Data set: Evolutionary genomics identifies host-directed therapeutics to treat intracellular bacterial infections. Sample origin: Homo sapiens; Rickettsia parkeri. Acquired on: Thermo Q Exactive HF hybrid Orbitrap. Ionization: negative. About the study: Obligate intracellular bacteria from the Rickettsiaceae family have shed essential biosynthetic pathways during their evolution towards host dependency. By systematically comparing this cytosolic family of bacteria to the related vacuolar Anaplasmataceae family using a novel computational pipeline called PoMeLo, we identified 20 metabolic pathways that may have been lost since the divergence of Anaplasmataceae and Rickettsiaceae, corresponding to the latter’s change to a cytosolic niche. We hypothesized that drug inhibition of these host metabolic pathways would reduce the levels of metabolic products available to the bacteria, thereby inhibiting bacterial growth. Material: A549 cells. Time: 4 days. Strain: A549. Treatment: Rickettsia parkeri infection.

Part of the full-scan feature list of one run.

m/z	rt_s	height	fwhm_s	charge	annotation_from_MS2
1194.8107	456	2.7e6	5	1
654.5812	456	2.2e6	5	1
707.5961	457	1.1e7	6	1
680.5790	457	2.1e6	5	-
860.6765	458	6.7e6	6	1	C48H95NO9P-
846.6609	458	4.4e6	7	1
705.5689	458	2.6e6	6	1
681.5805	458	2.5e6	5	1
886.6921	458	2.0e6	7	1	C50H97NO9P-
727.6196	459	2.2e6	6	-
756.5924	461	1.5e7	6	1
725.6063	461	8.1e6	4	1
695.5958	461	5.3e6	4	-
698.5871	462	2.6e6	5	-
692.6211	462	2.2e6	5	1
699.5904	462	7.7e6	4	1
672.5715	463	2.4e6	4	1
782.6081	464	4.9e6	9	1	C45H86NO7P [M-H]-
899.7243	464	8.4e6	6	1
885.7090	464	5.6e6	6	-	SM 44:2;O2, C49H97N2O6P [M+HCOO]-
696.6166	464	3.5e6	4	1
636.5943	464	2.7e6	5	1
682.6002	465	2.1e6	6	1	C41H80NO6-
705.5687	467	1.8e7	5	1
691.5529	467	1.3e7	5	1
688.5535	467	7.3e6	4	1
856.6921	467	4.0e6	9	1
799.6629	468	2.8e6	6	1
758.6034	468	2.2e6	14	1
941.6970	468	2.1e6	8	1
873.7082	468	6.5e7	5	1
859.6929	468	4.2e7	6	1	SM 42:1;O2, C47H95N2O6P [M+HCOO]-
955.7143	468	2.2e6	8	1
662.6100	469	4.8e6	5	1
722.6317	469	7.1e6	6	1	C42H81NO4 [M+CH3COO]-
708.6156	469	4.9e6	5	1	C43H82NO6-
746.6426	471	2.0e6	4	1
725.6063	471	7.7e6	4	1
928.7030	471	5.1e6	8	1	PC 42:2, C50H96NO8P [M+CH3COO]-
914.6862	471	3.4e6	8	-	PC 42:2, C50H96NO8P [M+HCOO]-
902.6884	471	2.7e6	12	-	PC 40:1, C48H94NO8P [M+CH3COO]-
872.6852	472	2.2e7	6	1
826.6780	472	1.6e7	6	-
915.6902	472	3.5e6	7	1
910.7119	472	3.2e6	5	1
869.6855	472	2.3e6	5	1
940.6661	472	2.0e6	5	-
886.7008	472	5.7e7	6	1
889.6738	473	2.8e7	5	1
827.6814	473	9.0e6	6	1
862.6563	473	7.6e6	6	-
968.7035	473	3.6e6	5	1
954.6859	473	2.1e6	5	1	C51H97NNaO13-
863.6596	474	4.2e6	5	1
725.6061	477	9.3e6	5	1
698.5867	477	3.1e6	5	1
681.5687	477	2.9e6	7	-
451.4522	479	5.0e6	5	1
709.6112	479	5.0e7	6	1
826.6348	479	9.9e6	7	1	PE 42:2, C47H90NO8P [M-H]-
722.6318	479	3.9e6	5	1
896.7214	479	3.8e6	6	1
730.6479	479	2.0e6	7	-
682.5929	480	1.2e7	6	-
794.4096	480	4.4e6	5	1
646.6147	481	6.1e6	5	1	C42H80NO3-
861.7084	481	2.8e6	6	1	SM 42:0;O2, C47H97N2O6P [M+HCOO]-
706.6367	481	4.8e7	5	1	C44H84NO5-
692.6208	481	2.9e7	5	1	C43H82NO5-
689.6212	481	1.1e7	5	1
797.3840	481	9.7e6	6	1
800.6187	481	7.8e6	6	1
875.7241	481	4.0e6	6	1
810.6818	481	3.2e6	5	1
663.6065	481	2.8e6	5	1
853.6908	481	2.6e6	5	1
685.5964	481	2.3e6	7	-
707.5879	482	2.6e6	8	-
870.7057	483	3.0e7	5	1
856.6899	483	1.3e7	5	1	C49H94NO10-
680.6210	483	1.2e7	5	1	C42H82NO5-
666.6053	483	6.9e6	5	1	C41H80NO5-
952.7074	483	2.4e6	6	1
683.5955	483	1.5e7	7	1
873.6768	483	8.2e6	5	1
846.6609	483	3.7e6	7	1
650.6101	483	3.6e6	6	1
713.6056	484	6.1e6	6	1
850.6342	484	5.7e6	6	1	PE 44:4, C49H90NO8P [M-H]-
656.5765	484	2.8e6	6	1
696.6153	484	2.1e6	5	1
690.6424	484	4.8e6	5	1
676.6260	484	4.2e6	6	1
686.5862	484	2.0e6	6	1
735.6269	486	4.9e6	6	1
732.6535	486	2.5e6	6	1
887.7263	487	4.9e6	5	1
873.7126	487	3.6e6	5	1
748.4038	490	1.4e7	5	1
900.7155	491	5.0e6	6	1
888.7078	493	2.6e6	7	1	C50H99NO9P-
711.6246	495	3.0e6	7	1
709.6116	497	1.2e7	6	1
706.6371	497	5.3e6	6	-	C44H84NO5-
682.5925	497	2.6e6	5	-
810.6404	497	2.1e6	7	1
784.6244	498	5.2e6	7	-	C45H88NO7P [M-H]-
692.6210	498	2.8e6	6	-
723.6278	499	3.9e6	6	-
1343.9028	499	7.5e6	6	1
707.6368	499	3.1e6	9	-
785.6279	499	2.8e6	6	-
720.6532	500	2.2e6	5	1	C45H86NO5-
753.6379	500	2.1e6	7	1
884.7220	501	2.1e6	6	1
824.6098	502	2.1e6	6	1
727.6220	502	3.4e7	6	1
724.6479	502	2.1e7	5	1	C42H83NO4 [M+CH3COO]-
664.6258	502	1.2e7	5	1	C42H82NO4-
700.6027	502	1.1e7	6	1
710.6320	502	1.0e7	5	1	C43H84NO6-
697.6114	502	1.0e7	6	1
694.6368	502	7.5e6	6	1	C43H84NO5-
680.6209	502	4.1e6	6	1
930.7191	502	3.6e6	12	1	PC 42:1, C50H98NO8P [M+CH3COO]-
748.6583	502	3.2e6	6	1
916.7027	502	2.6e6	12	-	PC 42:1, C50H98NO8P [M+HCOO]-
778.6204	502	2.2e6	6	1
1369.9175	504	5.4e6	7	1
956.7340	505	5.2e6	7	1	PC 44:2, C52H100NO8P [M+CH3COO]-
901.7404	505	4.7e6	6	-
942.7185	505	3.7e6	6	1	PC 44:2, C52H100NO8P [M+HCOO]-
887.7253	506	3.3e6	6	1
902.7436	506	2.8e6	6	1
723.6272	508	2.3e6	5	1
914.7329	509	4.1e6	6	1
917.7062	510	3.5e6	6	1
1395.9335	510	3.0e6	9	1
854.6660	515	4.9e6	6	1	PE 44:2, C49H94NO8P [M-H]-
737.6427	516	1.4e7	5	1
828.6503	517	1.2e7	6	1	PE 42:1, C47H92NO8P [M-H]-
710.6238	517	3.5e6	4	-
717.6518	517	2.6e6	5	1
825.4156	518	4.8e6	4	1
734.6683	518	8.3e6	5	1	C46H88NO5-
720.6520	518	5.1e6	5	1
652.6259	518	2.2e6	5	1
666.6418	519	2.9e6	6	1
711.6267	519	3.9e7	5	1
684.6078	519	1.2e7	5	1
898.7371	519	2.9e6	5	1
691.6370	520	1.6e7	5	-
648.6303	520	5.9e6	6	1
708.6523	521	5.2e7	5	1	C44H86NO5-
1345.9177	521	1.1e7	6	1
694.6364	521	3.2e7	5	1	C43H84NO5-
479.4834	521	2.7e6	5	1
1422.9520	522	2.6e6	8	-
1371.9332	523	4.8e7	6	1
692.6580	523	1.1e7	5	1
678.6415	523	9.2e6	10	1
675.6419	523	3.8e6	5	1
685.4643	523	2.2e6	6	2
1374.9427	524	6.1e6	6	1
1393.9144	524	4.4e6	7	1
1421.9456	524	2.8e6	12	-
776.4351	527	4.5e6	6	1
1397.9486	528	3.2e7	7	1
1419.9307	529	3.7e6	7	1
1423.9652	533	1.3e7	8	1
1445.9465	533	2.0e6	8	1
1385.9490	535	6.7e6	6	1
1449.9783	538	4.1e6	18	1
755.6532	538	2.6e6	5	1
725.6427	538	8.6e6	5	1
722.6682	538	4.2e6	5	1
708.6523	538	2.6e6	5	1
698.6235	539	2.1e6	5	1
1411.9657	541	3.1e6	7	1
958.7497	541	2.4e6	6	1	PC 44:1, C52H102NO8P [M+CH3COO]-
1373.9493	543	2.0e7	7	1
1421.9465	544	5.6e6	9	-
1399.9644	546	9.7e7	7	1
1422.9498	546	5.1e6	9	-
699.4795	546	4.8e6	7	2
491.3596	547	3.8e6	22	-
1425.9805	551	4.7e7	7	1
1448.9652	551	3.8e6	8	-
856.6814	552	2.2e6	7	1	PE 44:1, C49H96NO8P [M-H]-
680.6572	553	1.1e7	6	1
694.6729	553	1.6e7	5	1
1447.9619	553	4.3e6	8	-
677.6575	553	4.0e6	6	1
697.6478	555	2.4e6	5	1
1451.9963	556	1.6e7	7	1
736.6837	556	4.8e6	6	1
1387.9645	556	2.6e6	7	1
722.6677	556	2.7e6	6	1
739.6584	557	4.3e6	5	1
1473.9777	557	2.2e6	8	1
1413.9813	558	1.1e7	7	1
1478.0118	560	2.6e6	8	1
1439.9969	562	3.8e6	7	1
1375.9646	565	4.0e6	6	1
1423.9630	565	2.4e6	5	1
1401.9801	566	2.2e7	7	1
713.4954	569	4.1e6	7	2
1427.9965	569	8.8e7	7	1
1449.9773	569	6.3e6	9	1
1454.0113	573	2.4e7	7	1
1475.9928	573	3.0e6	7	1
1480.0273	578	4.4e6	7	1
1442.0124	580	6.5e6	7	1
1403.9958	586	1.1e7	6	1
1451.9936	587	2.0e6	8	1
1430.0122	588	1.2e7	7	1
1456.0278	590	2.8e7	7	1
1478.0089	591	4.6e6	8	1
378.2760	670	2.5e6	95	-
293.1760	670	6.2e6	11	1
530.4663	670	2.5e6	8	1
377.2729	671	1.1e7	117	-
505.3755	720	9.4e6	124	-
392.2916	720	6.3e6	122	-
506.3776	722	3.4e6	123	-
255.2328	727	9.1e6	52	-
463.3284	727	5.0e6	103	-
391.2887	727	2.5e7	122	-
1058.8985	727	2.0e6	4	1
284.2675	727	2.2e6	51	-
1073.8457	731	2.6e6	11	1
283.2641	732	1.1e7	51	-
281.2486	733	8.8e6	149	-
253.2172	733	3.7e6	250	-
529.4629	733	9.2e6	47	-
1117.8964	734	2.0e6	14	-
1115.8934	735	3.8e6	11	1
473.4000	736	6.3e6	53	1
530.4663	738	3.6e6	47	-
325.1842	748	7.2e6	41	-
265.1479	749	2.9e6	42	1
311.1686	751	7.7e6	37	-	C17H27O3S-
297.1528	751	2.7e6	36	1	C16H25O3S-
339.1997	754	4.1e6	36	-
433.3354	757	4.8e6	43	1
287.9943	759	3.0e6	32	1
373.0108	764	2.8e6	2	1
358.9953	764	2.0e6	2	1
